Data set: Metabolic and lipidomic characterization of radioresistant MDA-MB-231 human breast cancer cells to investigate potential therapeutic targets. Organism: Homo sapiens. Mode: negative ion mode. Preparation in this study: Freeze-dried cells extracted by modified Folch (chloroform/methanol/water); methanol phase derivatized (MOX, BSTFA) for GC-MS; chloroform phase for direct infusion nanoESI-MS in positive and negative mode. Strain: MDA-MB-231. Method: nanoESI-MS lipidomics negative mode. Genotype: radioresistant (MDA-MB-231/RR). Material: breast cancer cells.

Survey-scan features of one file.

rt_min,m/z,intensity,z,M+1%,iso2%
0.45,761.2,6.6e3,-,-,-
0.45,566.7,6.0e3,-,-,-
0.45,576.0,5.9e3,-,-,-
0.45,600.4,3.7e3,-,-,-
0.45,598.9,3.5e3,-,-,-
0.45,654.9,3.1e3,-,-,-
0.45,606.9,6.9e3,-,-,-
0.45,835.6,5.2e3,-,-,-
0.45,1087.0,3.6e3,1,84,-
0.45,883.6,3.2e3,-,-,-
0.45,608.0,7.8e3,-,-,-
0.45,592.3,6.2e3,-,-,-
0.45,595.2,6.2e3,-,-,-
0.45,886.5,5.8e3,-,-,-
0.45,535.3,7.7e3,-,-,-
0.45,536.5,6.8e3,-,-,-
0.45,790.4,6.7e3,-,-,-
0.45,577.2,4.3e3,-,-,-
0.45,534.1,4.0e3,-,-,-
0.45,766.6,3.8e3,-,-,-
0.45,818.0,3.6e3,-,-,-
0.45,888.6,3.5e3,-,-,-
0.45,557.3,3.4e3,-,-,-
0.46,807.2,6.8e3,-,-,-
0.46,666.2,5.9e3,-,-,-
0.46,1066.9,5.6e3,-,-,-
0.46,774.5,3.2e3,-,-,-
0.46,716.5,3.0e3,-,-,-
0.46,608.9,8.2e3,-,-,-
0.46,558.9,7.1e3,-,-,-
0.46,552.4,3.8e3,-,-,-
0.46,1085.6,3.0e3,1,104,-
0.46,539.1,7.4e3,-,-,-
0.46,538.3,5.1e3,-,-,-
0.46,719.6,4.9e3,-,-,-
0.46,775.6,4.3e3,-,-,-
0.46,599.1,3.8e3,-,-,-
0.46,630.1,3.6e3,-,-,-
0.46,1040.1,3.3e3,-,-,-
0.46,1069.8,2.9e3,-,-,-
0.46,578.1,7.5e3,-,-,-
0.46,615.7,7.1e3,-,-,-
0.46,591.5,4.2e3,-,-,-
0.46,844.5,4.2e3,-,-,-
0.46,656.0,3.6e3,-,-,-
0.46,722.6,3.4e3,-,-,-
0.46,1037.4,3.1e3,-,-,-
0.46,1039.0,3.0e3,-,-,-
0.46,806.9,4.6e3,-,-,-
0.46,549.6,3.7e3,-,-,-
0.46,776.6,3.5e3,-,-,-
0.46,1038.7,3.4e3,1,91,-
0.47,759.8,7.6e3,-,-,-
0.47,613.2,5.4e3,-,-,-
0.47,550.3,4.7e3,-,-,-
0.47,791.4,3.5e3,-,-,-
0.47,814.4,3.0e3,-,-,-
0.47,637.1,3.0e3,-,-,-
0.47,562.3,7.5e3,-,-,-
0.47,566.6,5.9e3,-,-,-
0.47,666.3,5.9e3,1,59,-
0.47,588.0,5.4e3,-,-,-
0.47,759.0,4.4e3,-,-,-
0.47,575.7,4.4e3,-,-,-
0.47,552.0,4.3e3,-,-,-
0.47,888.6,3.9e3,-,-,-
0.47,618.1,3.9e3,-,-,-
0.47,589.3,3.5e3,-,-,-
0.47,648.3,3.5e3,-,-,-
0.47,558.2,3.5e3,-,-,-
0.47,864.6,3.4e3,-,-,-
0.47,805.5,5.0e3,-,-,-
0.47,592.5,4.6e3,-,-,-
0.47,606.1,4.3e3,-,-,-
0.47,566.8,4.3e3,-,-,-
0.47,1029.4,3.2e3,1,63,-
0.47,1086.7,3.1e3,-,-,-
0.47,835.5,6.4e3,1,59,-
0.47,583.2,6.3e3,-,-,-
0.47,609.5,4.6e3,-,-,-
0.47,832.5,4.4e3,-,-,-
0.47,593.1,4.2e3,-,-,-
0.47,1065.7,4.2e3,-,-,-
0.47,639.1,3.4e3,-,-,-
0.47,1052.5,3.2e3,-,-,-
0.48,561.1,7.7e3,-,-,-
0.48,578.1,7.4e3,-,-,-
0.48,580.4,6.3e3,-,-,-
0.48,606.8,6.1e3,-,-,-
0.48,1066.6,5.7e3,-,-,-
0.48,537.9,4.4e3,-,-,-
0.48,552.1,4.2e3,-,-,-
0.48,601.0,3.3e3,-,-,-
0.48,556.9,5.0e3,-,-,-
0.48,718.7,4.9e3,-,-,-
0.48,1063.4,4.3e3,1,75,-
0.48,590.3,4.2e3,-,-,-
0.48,589.8,4.1e3,-,-,-
0.48,631.7,3.1e3,-,-,-
0.48,1054.7,3.1e3,-,-,-
0.48,1069.0,3.1e3,-,-,-
0.48,536.2,7.5e3,-,-,-
0.48,591.9,5.4e3,-,-,-
0.48,595.7,4.3e3,-,-,-
0.48,806.7,4.3e3,-,-,-
0.48,831.2,3.8e3,-,-,-
0.48,804.6,3.4e3,-,-,-
0.48,805.9,3.1e3,-,-,-
0.48,659.0,2.9e3,-,-,-
0.48,790.6,6.0e3,-,-,-
0.48,750.5,4.2e3,1,53,-
0.48,831.7,3.4e3,-,-,-
0.48,628.5,3.2e3,-,-,-
0.48,807.3,7.2e3,-,-,-
0.48,577.6,5.1e3,-,-,-
0.48,747.3,4.2e3,-,-,-
0.48,641.1,4.0e3,-,-,-
0.48,618.0,3.8e3,-,-,-
0.48,790.1,3.7e3,-,-,-
0.48,1039.2,3.7e3,-,-,-
0.48,639.6,3.3e3,-,-,-
0.49,887.6,6.5e3,-,-,-
0.49,609.3,6.1e3,-,-,-
0.49,534.4,5.0e3,-,-,-
0.49,550.9,4.5e3,-,-,-
0.49,810.3,4.0e3,-,-,-
0.49,630.1,4.0e3,-,-,-
0.49,590.7,3.1e3,-,-,-
0.49,512.2,3.0e3,-,-,-
0.49,759.4,6.6e3,-,-,-
0.49,719.5,5.1e3,-,-,-
0.49,560.0,4.6e3,-,-,-
0.49,819.4,4.3e3,-,-,-
0.49,762.4,3.6e3,-,-,-
0.49,625.7,3.2e3,1,58,-
0.49,721.6,3.0e3,-,-,-
0.49,568.2,7.5e3,-,-,-
0.49,749.4,5.4e3,-,-,-
0.49,863.7,5.1e3,-,-,-
0.49,805.8,4.8e3,-,-,-
0.49,551.1,4.2e3,-,-,-
0.49,792.5,3.2e3,-,-,-
0.49,1039.5,3.1e3,-,-,-
0.49,586.8,7.5e3,-,-,-
0.49,509.0,4.8e3,-,-,-
0.49,597.1,4.7e3,-,-,-
0.49,632.8,4.6e3,-,-,-
0.49,832.4,3.7e3,-,-,-
0.49,1014.4,3.1e3,1,86,-
0.49,556.1,3.0e3,-,-,-
0.49,785.2,8.0e3,-,-,-
0.49,611.6,7.0e3,-,-,-
0.49,615.1,5.0e3,-,-,-
0.49,640.0,4.4e3,-,-,-
0.49,642.0,3.7e3,-,-,-
0.49,819.2,3.5e3,-,-,-
0.49,744.6,3.4e3,-,-,-
0.49,629.6,3.2e3,-,-,-
0.49,644.0,3.0e3,-,-,-
0.50,582.0,5.3e3,-,-,-
0.50,791.5,4.1e3,-,-,-
0.50,1070.0,3.7e3,1,60,-
0.50,1061.6,3.2e3,-,-,-
0.50,721.5,3.0e3,-,-,-
0.50,611.5,5.3e3,-,-,-
0.50,785.0,5.3e3,-,-,-
0.50,1040.4,4.6e3,-,-,-
0.50,598.1,4.6e3,-,-,-
0.50,616.7,3.6e3,-,-,-
0.50,1038.6,3.5e3,-,-,-
0.50,1061.1,3.0e3,-,-,-
0.50,602.0,3.0e3,-,-,-
0.50,757.8,4.4e3,-,-,-
0.50,592.2,6.7e3,-,-,-
0.50,1042.5,3.6e3,-,-,-
0.50,628.2,3.4e3,-,-,-
0.51,593.5,4.6e3,-,-,-
0.51,1067.1,4.3e3,-,-,-
0.51,557.1,4.1e3,-,-,-
0.51,539.8,4.0e3,-,-,-
0.51,762.4,3.5e3,-,-,-
0.51,605.7,3.0e3,-,-,-
0.51,830.4,2.9e3,-,-,-
0.51,747.6,7.8e3,-,-,-
0.51,608.2,7.2e3,-,-,-
0.51,809.4,4.6e3,-,-,-
0.51,861.6,3.8e3,-,-,-
0.51,812.4,3.7e3,-,-,-
0.51,744.6,3.5e3,-,-,-
0.51,1042.2,3.2e3,1,57,-
0.51,576.5,3.1e3,-,-,-
0.51,614.1,6.6e3,-,-,-
0.51,612.0,6.3e3,-,-,-
0.51,550.1,6.0e3,-,-,-
0.51,835.6,4.7e3,1,78,-
0.51,630.2,4.4e3,-,-,-
0.51,1062.8,3.9e3,-,-,-
0.51,811.2,3.6e3,-,-,-
0.51,631.4,3.2e3,-,-,-
0.51,623.4,2.9e3,-,-,-
